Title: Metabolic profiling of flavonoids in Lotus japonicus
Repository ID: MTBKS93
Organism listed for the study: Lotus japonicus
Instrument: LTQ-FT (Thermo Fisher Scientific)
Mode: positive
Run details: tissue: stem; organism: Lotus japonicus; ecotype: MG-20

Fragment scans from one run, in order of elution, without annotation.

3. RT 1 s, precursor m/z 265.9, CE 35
mz           Abund
249.1        1.000

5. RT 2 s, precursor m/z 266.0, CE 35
mz           Abund
249.0        1.000

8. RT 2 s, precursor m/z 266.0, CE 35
mz           Abund
249.1        1.000

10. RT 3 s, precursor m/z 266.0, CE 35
mz           Abund
249.1        1.000

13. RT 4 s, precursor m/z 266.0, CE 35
mz           Abund
249.0        1.000

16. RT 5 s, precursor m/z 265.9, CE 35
mz           Abund
249.1        1.000

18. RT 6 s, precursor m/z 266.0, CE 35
mz           Abund
249.0        1.000

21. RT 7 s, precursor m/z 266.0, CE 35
mz           Abund
249.1        1.000

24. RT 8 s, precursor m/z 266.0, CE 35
mz           Abund
249.0        1.000

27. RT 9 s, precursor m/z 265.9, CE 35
mz           Abund
249.1        1.000

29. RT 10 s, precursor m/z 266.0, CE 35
mz           Abund
249.2        1.000

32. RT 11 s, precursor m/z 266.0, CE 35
mz           Abund
249.1        1.000

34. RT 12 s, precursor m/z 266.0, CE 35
mz           Abund
249.1        1.000

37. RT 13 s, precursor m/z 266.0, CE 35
mz           Abund
249.0        1.000

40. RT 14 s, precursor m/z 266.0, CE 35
mz           Abund
249.1        1.000

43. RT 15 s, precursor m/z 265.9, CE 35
mz           Abund
249.1        1.000

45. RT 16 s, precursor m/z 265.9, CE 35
mz           Abund
249.1        1.000

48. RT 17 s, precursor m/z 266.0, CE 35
mz           Abund
249.1        1.000

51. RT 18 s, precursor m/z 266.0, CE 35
mz           Abund
249.0        1.000

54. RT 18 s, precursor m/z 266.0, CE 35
mz           Abund
249.1        1.000

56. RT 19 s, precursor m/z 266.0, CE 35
mz           Abund
249.0        1.000

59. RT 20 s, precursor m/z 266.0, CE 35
mz           Abund
249.1        1.000

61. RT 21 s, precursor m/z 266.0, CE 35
mz           Abund
249.1        1.000

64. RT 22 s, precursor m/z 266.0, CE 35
mz           Abund
249.1        1.000

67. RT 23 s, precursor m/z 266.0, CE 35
mz           Abund
249.1        1.000

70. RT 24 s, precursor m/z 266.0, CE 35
mz           Abund
249.2        1.000

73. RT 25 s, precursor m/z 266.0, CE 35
mz           Abund
248.5        0.075
249.1        1.000

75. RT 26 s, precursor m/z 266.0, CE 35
mz           Abund
249.1        1.000

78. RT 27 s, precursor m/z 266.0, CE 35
mz           Abund
249.0        1.000

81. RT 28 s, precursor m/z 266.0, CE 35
mz           Abund
249.2        1.000

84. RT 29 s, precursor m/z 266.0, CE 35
mz           Abund
249.0        1.000

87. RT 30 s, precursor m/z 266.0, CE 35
mz           Abund
249.1        1.000

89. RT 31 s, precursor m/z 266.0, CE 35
mz           Abund
249.1        1.000

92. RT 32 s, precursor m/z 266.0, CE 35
mz           Abund
249.1        1.000

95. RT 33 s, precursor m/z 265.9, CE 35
mz           Abund
249.0        1.000

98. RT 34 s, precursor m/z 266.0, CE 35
mz           Abund
249.1        1.000

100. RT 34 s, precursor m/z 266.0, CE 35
mz           Abund
249.1        1.000

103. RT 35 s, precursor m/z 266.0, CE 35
mz           Abund
249.1        1.000

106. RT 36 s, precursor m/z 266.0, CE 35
mz           Abund
249.1        1.000

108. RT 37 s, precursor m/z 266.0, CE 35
mz           Abund
249.1        1.000
